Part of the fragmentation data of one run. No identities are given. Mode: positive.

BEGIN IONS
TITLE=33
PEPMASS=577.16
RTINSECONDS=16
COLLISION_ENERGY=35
329.24 100
END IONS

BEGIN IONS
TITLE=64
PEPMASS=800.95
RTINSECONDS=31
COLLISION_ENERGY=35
447.58 100
END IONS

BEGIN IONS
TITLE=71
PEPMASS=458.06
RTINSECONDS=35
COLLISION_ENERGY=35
257.44 100
END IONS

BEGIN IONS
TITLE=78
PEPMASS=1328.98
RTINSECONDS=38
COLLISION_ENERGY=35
639.99 100
END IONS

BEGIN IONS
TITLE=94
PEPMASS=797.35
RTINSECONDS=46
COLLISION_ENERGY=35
297.12 100
END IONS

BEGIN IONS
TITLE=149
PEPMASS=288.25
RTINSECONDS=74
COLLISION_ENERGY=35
267.94 100
END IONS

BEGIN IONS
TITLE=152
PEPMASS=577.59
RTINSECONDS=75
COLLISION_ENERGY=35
154.99 100
END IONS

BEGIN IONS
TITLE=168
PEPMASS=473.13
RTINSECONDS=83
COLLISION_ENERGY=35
351.09 100
END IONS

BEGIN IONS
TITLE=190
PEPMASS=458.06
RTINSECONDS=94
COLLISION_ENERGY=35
335.37 100
END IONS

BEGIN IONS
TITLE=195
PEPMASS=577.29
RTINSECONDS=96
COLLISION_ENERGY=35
423.98 100
END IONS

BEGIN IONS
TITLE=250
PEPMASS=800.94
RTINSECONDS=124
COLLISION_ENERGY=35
442.05 100
END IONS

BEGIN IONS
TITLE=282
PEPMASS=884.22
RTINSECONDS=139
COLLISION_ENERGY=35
719.00 100
END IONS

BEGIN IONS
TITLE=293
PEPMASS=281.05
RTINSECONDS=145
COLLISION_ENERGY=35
266.00 10
265.06 100
249.17 9
END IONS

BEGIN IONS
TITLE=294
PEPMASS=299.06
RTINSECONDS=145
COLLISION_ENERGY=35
249.64 100
END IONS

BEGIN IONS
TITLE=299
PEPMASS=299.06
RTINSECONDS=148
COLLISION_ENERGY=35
181.22 100
END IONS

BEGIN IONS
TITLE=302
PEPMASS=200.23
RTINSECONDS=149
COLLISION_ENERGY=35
145.39 100
END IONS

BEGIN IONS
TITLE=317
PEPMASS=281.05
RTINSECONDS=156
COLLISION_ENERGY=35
267.20 4
265.15 100
249.02 1
END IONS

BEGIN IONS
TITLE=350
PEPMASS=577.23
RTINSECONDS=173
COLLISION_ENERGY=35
551.17 100
END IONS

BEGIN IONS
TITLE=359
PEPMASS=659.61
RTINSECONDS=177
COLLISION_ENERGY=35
568.63 100
END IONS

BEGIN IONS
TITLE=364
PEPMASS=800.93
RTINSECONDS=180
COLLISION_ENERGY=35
710.66 100
END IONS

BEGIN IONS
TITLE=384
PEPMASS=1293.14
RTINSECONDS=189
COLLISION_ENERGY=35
949.67 100
END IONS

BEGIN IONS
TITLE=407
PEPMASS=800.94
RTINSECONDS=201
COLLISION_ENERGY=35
310.74 100
END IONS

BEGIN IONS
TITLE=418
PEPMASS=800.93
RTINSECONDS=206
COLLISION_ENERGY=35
455.64 100
END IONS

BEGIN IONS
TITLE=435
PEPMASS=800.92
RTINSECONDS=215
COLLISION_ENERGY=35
623.85 100
END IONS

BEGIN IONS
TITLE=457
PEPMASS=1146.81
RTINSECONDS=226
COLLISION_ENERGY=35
446.25 100
END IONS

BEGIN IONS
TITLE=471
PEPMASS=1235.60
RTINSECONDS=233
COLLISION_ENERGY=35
1124.45 100
END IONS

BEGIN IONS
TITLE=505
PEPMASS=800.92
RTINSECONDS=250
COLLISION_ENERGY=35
289.06 100
END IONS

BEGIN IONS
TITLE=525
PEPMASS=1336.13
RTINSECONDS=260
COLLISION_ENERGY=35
531.45 100
END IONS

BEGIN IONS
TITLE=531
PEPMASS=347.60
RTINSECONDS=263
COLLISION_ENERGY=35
128.15 100
END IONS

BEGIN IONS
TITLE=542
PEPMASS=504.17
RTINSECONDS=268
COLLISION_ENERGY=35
439.41 100
END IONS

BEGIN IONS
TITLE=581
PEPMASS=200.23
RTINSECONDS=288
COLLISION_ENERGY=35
185.00 100
END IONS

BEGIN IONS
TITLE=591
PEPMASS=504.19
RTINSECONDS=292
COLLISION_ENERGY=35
331.44 100
END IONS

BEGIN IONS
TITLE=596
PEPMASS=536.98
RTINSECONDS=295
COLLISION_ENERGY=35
223.25 100
END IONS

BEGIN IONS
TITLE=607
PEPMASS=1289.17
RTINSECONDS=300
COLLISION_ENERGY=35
983.71 100
END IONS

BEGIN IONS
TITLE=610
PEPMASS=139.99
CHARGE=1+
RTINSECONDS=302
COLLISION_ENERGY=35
129.30 7
127.86 9
126.85 5
125.91 9
123.06 12
122.01 18
121.04 17
120.22 10
119.24 13
118.18 15
117.15 4
113.90 6
113.10 4
112.08 4
111.01 5
99.96 6
98.88 92
97.91 100
97.00 14
95.98 17
95.04 8
93.98 4
END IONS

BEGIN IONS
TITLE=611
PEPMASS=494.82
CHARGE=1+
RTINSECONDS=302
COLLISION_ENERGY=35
488.29 5
477.27 12
476.57 15
474.15 5
471.70 15
470.57 3
458.78 2
456.33 2
453.79 100
451.31 2
449.14 11
448.06 2
435.95 3
432.38 5
414.00 3
405.80 3
404.11 2
397.38 2
347.59 3
336.77 2
319.01 2
277.89 2
END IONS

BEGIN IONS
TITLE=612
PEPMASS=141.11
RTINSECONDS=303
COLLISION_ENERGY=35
129.23 8
125.92 7
124.11 14
123.03 100
120.63 7
119.95 5
113.08 18
112.14 6
111.06 2
105.04 2
100.95 4
99.89 8
99.02 22
98.03 20
96.98 28
96.16 3
94.96 8
84.98 3
83.00 3
71.02 2
69.91 1
68.92 2
END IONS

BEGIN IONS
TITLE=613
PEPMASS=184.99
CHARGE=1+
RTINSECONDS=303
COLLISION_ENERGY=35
185.27 3
175.97 9
170.28 2
168.09 18
167.05 69
165.25 6
164.32 6
162.04 6
157.04 19
156.10 5
149.03 7
144.00 100
143.07 15
140.95 74
139.11 15
129.13 3
127.03 6
125.09 3
123.06 7
121.03 11
113.06 3
94.94 3
END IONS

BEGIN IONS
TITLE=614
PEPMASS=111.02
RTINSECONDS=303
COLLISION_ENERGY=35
110.89 1
101.63 13
99.47 51
98.81 14
93.08 4
90.34 100
87.44 4
83.06 9
82.40 1
69.02 7
68.02 3
66.93 5
END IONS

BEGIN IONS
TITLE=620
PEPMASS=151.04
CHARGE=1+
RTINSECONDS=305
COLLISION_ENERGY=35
133.07 5
127.90 8
123.02 2
109.95 100
109.31 4
END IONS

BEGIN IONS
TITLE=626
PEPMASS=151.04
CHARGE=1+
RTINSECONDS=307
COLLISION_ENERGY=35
133.12 6
128.05 7
123.08 2
109.98 100
105.08 1
END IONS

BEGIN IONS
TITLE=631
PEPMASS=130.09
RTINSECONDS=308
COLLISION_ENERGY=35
84.01 100
END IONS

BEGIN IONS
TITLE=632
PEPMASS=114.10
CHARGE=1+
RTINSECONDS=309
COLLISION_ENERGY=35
114.17 1
97.07 23
95.88 1
85.05 2
79.98 2
71.94 100
59.93 16
56.01 1
END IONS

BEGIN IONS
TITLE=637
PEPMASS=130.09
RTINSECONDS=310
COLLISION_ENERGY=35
84.00 100
END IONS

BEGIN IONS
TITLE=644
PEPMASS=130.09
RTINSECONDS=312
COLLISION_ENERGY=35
84.02 100
END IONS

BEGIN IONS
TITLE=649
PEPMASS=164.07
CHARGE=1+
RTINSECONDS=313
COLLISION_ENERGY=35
102.06 100
END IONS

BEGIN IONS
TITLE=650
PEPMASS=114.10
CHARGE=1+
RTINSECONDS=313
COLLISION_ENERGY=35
97.01 21
85.00 2
80.02 2
71.94 100
60.02 15
56.02 2
END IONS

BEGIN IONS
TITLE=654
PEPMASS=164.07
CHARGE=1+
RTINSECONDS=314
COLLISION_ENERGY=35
102.00 100
END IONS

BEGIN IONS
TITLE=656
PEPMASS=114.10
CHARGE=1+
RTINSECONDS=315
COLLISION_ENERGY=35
97.00 20
84.94 2
80.01 2
71.90 100
60.02 14
END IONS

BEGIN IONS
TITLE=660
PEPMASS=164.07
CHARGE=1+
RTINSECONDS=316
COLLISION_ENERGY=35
101.98 100
END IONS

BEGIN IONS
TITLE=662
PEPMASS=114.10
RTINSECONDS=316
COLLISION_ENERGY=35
97.09 22
85.04 4
80.10 1
72.04 100
60.03 18
END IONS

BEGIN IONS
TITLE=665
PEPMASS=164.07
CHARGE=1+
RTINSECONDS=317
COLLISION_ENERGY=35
102.08 100
END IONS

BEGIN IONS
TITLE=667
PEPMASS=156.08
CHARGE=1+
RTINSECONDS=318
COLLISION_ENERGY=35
109.99 100
95.06 3
END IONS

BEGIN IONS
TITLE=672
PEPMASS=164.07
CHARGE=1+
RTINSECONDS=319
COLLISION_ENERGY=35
102.02 100
END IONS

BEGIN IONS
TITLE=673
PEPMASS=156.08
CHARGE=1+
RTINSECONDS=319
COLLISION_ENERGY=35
110.02 100
95.02 4
END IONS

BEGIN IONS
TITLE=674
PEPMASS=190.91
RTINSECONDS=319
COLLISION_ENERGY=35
122.86 100
END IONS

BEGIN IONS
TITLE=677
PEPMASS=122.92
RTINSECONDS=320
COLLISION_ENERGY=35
114.00 3
96.94 8
95.06 100
81.02 29
78.92 15
END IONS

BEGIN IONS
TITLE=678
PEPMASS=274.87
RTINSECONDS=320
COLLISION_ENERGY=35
206.85 58
190.89 100
122.87 35
END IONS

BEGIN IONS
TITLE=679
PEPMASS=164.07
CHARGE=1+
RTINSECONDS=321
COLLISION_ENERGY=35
102.00 100
74.10 1
END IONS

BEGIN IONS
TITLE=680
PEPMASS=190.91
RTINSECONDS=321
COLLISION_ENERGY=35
122.87 100
END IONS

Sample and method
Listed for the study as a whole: Medicago truncatula, blank sample
Mass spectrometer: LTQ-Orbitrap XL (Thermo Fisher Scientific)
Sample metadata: tissue: shoot; organism: Medicago truncatula; cultivar: Jemalong A17; treatment: 18O-labeled
Title: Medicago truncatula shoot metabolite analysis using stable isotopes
